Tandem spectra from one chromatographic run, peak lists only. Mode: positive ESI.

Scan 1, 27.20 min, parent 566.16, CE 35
- 427.16|46
- 428.14|194
- 446.18|75
- 458.10|59
- 470.14|38
- 482.08|90
- 500.07|230
- 512.09|237
- 530.09|436
- 548.09|999

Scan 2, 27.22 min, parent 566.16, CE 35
- 427.14|39
- 428.21|209
- 446.08|74
- 458.18|59
- 470.13|52
- 482.17|88
- 500.07|218
- 512.09|245
- 530.12|427
- 548.09|999

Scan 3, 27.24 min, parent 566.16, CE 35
- 427.15|36
- 428.12|195
- 446.11|72
- 458.19|57
- 470.24|37
- 482.07|85
- 500.15|215
- 512.12|238
- 530.10|410
- 548.12|999

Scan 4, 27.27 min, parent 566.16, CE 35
- 427.25|48
- 428.16|196
- 446.23|70
- 458.12|56
- 470.25|54
- 482.11|94
- 500.22|201
- 512.10|226
- 530.10|411
- 548.07|999

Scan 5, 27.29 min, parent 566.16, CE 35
- 427.14|44
- 428.14|194
- 446.22|73
- 458.13|54
- 470.11|50
- 482.17|84
- 500.05|214
- 512.15|236
- 530.10|423
- 548.09|999

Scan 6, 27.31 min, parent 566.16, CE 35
- 427.14|43
- 428.14|181
- 446.13|68
- 458.14|52
- 470.25|48
- 482.18|68
- 500.07|196
- 512.09|225
- 530.10|425
- 548.07|999

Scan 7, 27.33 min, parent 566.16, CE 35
- 427.16|38
- 428.14|198
- 446.22|71
- 458.20|53
- 470.11|53
- 482.24|85
- 500.14|189
- 512.11|230
- 530.08|436
- 548.10|999

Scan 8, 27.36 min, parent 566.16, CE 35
- 427.17|43
- 428.14|203
- 446.22|70
- 458.13|54
- 470.23|44
- 482.17|78
- 500.09|217
- 512.10|231
- 530.11|410
- 548.10|999

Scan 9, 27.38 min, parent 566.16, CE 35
- 427.14|39
- 428.12|198
- 446.11|73
- 458.17|59
- 470.14|47
- 482.05|92
- 500.08|208
- 512.08|232
- 530.11|437
- 548.06|999

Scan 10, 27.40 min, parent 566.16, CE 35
- 427.12|46
- 428.13|215
- 446.15|65
- 458.27|59
- 470.25|48
- 482.10|90
- 500.08|226
- 512.11|239
- 530.08|436
- 548.09|999

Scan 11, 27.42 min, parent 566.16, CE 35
- 410.20|36
- 428.14|223
- 446.20|66
- 458.18|66
- 470.16|49
- 482.26|88
- 500.06|202
- 512.10|258
- 530.08|450
- 548.10|999

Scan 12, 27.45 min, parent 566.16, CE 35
- 427.34|60
- 428.17|212
- 446.14|69
- 458.18|49
- 470.16|49
- 482.29|67
- 500.14|178
- 512.07|259
- 530.10|438
- 548.08|999

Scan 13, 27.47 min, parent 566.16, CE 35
- 427.23|54
- 428.22|225
- 446.15|69
- 458.09|52
- 470.20|39
- 482.15|85
- 500.06|218
- 512.17|262
- 530.12|465
- 548.09|999

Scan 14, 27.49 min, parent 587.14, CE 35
- 467.15|31
- 479.11|23
- 497.19|42
- 509.17|25
- 527.23|41
- 533.22|21
- 551.15|120
- 569.16|999

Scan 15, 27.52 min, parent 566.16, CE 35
- 410.18|44
- 427.13|48
- 428.11|214
- 446.08|59
- 458.19|57
- 482.16|94
- 500.14|198
- 512.10|239
- 530.20|414
- 548.09|999

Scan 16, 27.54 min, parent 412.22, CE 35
- 162.95|108
- 217.08|89
- 233.13|128
- 241.06|87
- 245.14|82
- 259.08|459
- 263.02|498
- 276.97|175
- 294.88|999
- 394.66|91

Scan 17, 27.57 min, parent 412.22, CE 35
- 163.00|106
- 215.15|72
- 216.91|91
- 233.14|142
- 245.15|87
- 258.93|469
- 263.04|519
- 276.97|169
- 294.91|999
- 394.63|103

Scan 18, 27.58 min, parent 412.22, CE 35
- 163.04|101
- 216.97|83
- 233.12|138
- 241.17|77
- 245.12|81
- 258.92|436
- 263.04|453
- 276.96|166
- 294.92|999
- 394.74|75

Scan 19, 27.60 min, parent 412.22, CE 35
- 162.93|106
- 216.89|98
- 233.17|138
- 240.92|109
- 245.08|92
- 259.00|436
- 263.07|490
- 276.93|172
- 294.90|999
- 394.89|76

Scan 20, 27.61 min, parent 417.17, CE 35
- 275.17|97
- 285.22|999
- 317.21|49

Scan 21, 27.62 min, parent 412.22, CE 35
- 163.03|91
- 215.15|85
- 216.96|86
- 233.14|128
- 240.99|105
- 245.07|94
- 258.93|475
- 263.01|485
- 276.88|169
- 294.92|999

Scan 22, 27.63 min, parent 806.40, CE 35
- 330.39|224
- 411.67|779
- 452.13|345
- 553.66|257
- 579.22|237
- 580.23|509
- 608.45|999
- 609.36|210
- 644.40|278
- 762.28|231

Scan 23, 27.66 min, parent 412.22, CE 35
- 163.01|111
- 216.90|79
- 233.07|141
- 241.08|83
- 245.15|79
- 258.93|468
- 263.03|455
- 276.89|163
- 294.91|999
- 394.65|90

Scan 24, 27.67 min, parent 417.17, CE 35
- 275.20|71
- 285.13|999
- 317.11|29

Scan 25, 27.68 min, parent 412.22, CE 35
- 162.95|123
- 216.90|118
- 233.10|150
- 241.05|108
- 245.07|99
- 259.00|579
- 263.03|588
- 276.93|194
- 294.35|107
- 295.03|999

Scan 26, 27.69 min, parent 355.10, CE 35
- 193.07|999

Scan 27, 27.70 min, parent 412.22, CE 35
- 163.05|135
- 216.93|106
- 233.08|162
- 240.90|115
- 259.06|454
- 263.00|556
- 277.05|157
- 294.42|107
- 295.07|999
- 394.82|109

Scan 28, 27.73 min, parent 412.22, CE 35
- 163.10|101
- 215.17|75
- 216.90|105
- 233.06|156
- 241.13|78
- 258.92|478
- 263.05|553
- 276.95|185
- 294.89|999
- 394.77|101

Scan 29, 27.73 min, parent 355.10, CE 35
- 193.11|999

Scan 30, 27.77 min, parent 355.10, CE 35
- 193.06|999

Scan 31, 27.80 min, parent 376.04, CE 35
- 307.94|999

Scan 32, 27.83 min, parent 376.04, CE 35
- 307.99|999

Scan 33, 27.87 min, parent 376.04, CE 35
- 307.96|999

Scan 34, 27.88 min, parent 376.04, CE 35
- 307.96|999

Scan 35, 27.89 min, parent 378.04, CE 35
- 309.96|999

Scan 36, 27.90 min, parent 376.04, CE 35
- 307.98|999

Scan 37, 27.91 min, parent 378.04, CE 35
- 309.96|999

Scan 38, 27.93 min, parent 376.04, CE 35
- 307.97|999

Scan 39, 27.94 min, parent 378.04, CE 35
- 309.98|999

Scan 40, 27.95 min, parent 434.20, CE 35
- 189.07|269
- 201.09|248
- 219.06|268
- 240.90|166
- 254.87|706
- 258.28|207
- 259.02|565
- 284.98|979
- 294.35|193
- 294.97|999

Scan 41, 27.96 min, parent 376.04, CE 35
- 307.98|999

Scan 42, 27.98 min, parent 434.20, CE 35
- 133.08|141
- 189.16|234
- 201.09|270
- 219.00|224
- 241.16|98
- 254.89|644
- 258.93|614
- 284.91|858
- 294.91|999
- 416.63|127

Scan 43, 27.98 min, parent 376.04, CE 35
- 307.97|999

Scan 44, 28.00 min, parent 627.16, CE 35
- 319.08|999
- 413.21|67
- 414.25|77
- 415.31|35
- 465.27|245
- 481.06|250
- 565.25|80
- 567.18|33
- 608.31|351
- 609.39|165

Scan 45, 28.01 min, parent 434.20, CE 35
- 133.09|176
- 189.08|282
- 201.14|259
- 219.10|250
- 240.92|129
- 254.93|646
- 258.23|136
- 258.93|627
- 285.06|968
- 295.02|999

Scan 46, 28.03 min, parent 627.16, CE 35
- 319.08|999
- 396.33|46
- 413.39|68
- 414.29|109
- 465.13|342
- 481.02|249
- 565.27|128
- 567.21|40
- 608.30|370
- 609.43|190

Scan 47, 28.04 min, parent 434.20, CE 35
- 133.02|173
- 189.14|320
- 201.12|249
- 219.01|277
- 241.03|145
- 254.90|679
- 258.83|695
- 284.96|922
- 294.33|165
- 294.97|999

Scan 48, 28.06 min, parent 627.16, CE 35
- 319.08|999
- 413.27|40
- 414.29|74
- 465.22|329
- 481.07|298
- 565.21|104
- 567.28|55
- 594.38|33
- 608.26|267
- 609.25|145

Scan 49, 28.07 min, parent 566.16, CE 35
- 446.13|85
- 458.22|116
- 470.17|73
- 482.23|62
- 500.06|210
- 512.11|82
- 530.09|213
- 548.11|999

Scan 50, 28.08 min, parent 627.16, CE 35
- 319.10|999
- 403.23|35
- 413.28|39
- 414.26|100
- 465.12|353
- 481.11|283
- 565.19|107
- 567.29|49
- 608.27|337
- 609.28|145

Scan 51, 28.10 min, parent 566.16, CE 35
- 446.22|92
- 457.28|25
- 458.14|110
- 470.17|79
- 482.04|71
- 494.27|23
- 500.03|218
- 512.11|81
- 530.08|213
- 548.10|999

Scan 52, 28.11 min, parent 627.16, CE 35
- 319.20|353
- 396.27|123
- 413.16|139
- 414.23|357
- 465.26|779
- 565.20|253
- 567.22|137
- 594.22|140
- 608.27|999
- 609.29|423

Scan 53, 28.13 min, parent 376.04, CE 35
- 307.98|999

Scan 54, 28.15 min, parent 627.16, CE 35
- 396.29|96
- 413.37|154
- 414.27|295
- 465.21|360
- 478.21|58
- 565.21|214
- 567.15|107
- 594.29|100
- 608.30|999
- 609.33|246

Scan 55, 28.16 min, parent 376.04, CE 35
- 307.96|999

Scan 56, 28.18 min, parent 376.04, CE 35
- 307.96|999

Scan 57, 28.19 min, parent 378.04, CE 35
- 309.99|999

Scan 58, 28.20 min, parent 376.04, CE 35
- 307.98|999

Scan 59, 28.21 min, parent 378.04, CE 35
- 309.96|999

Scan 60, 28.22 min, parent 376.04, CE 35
- 307.95|999

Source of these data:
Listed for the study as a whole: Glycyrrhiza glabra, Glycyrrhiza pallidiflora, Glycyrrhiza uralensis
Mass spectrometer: LTQ-FT (Thermo Fisher Scientific)
Sample: tissue: leaf; isolate: KDRI2022_SE34_GP0001; organism: Glycyrrhiza pallidiflora
Data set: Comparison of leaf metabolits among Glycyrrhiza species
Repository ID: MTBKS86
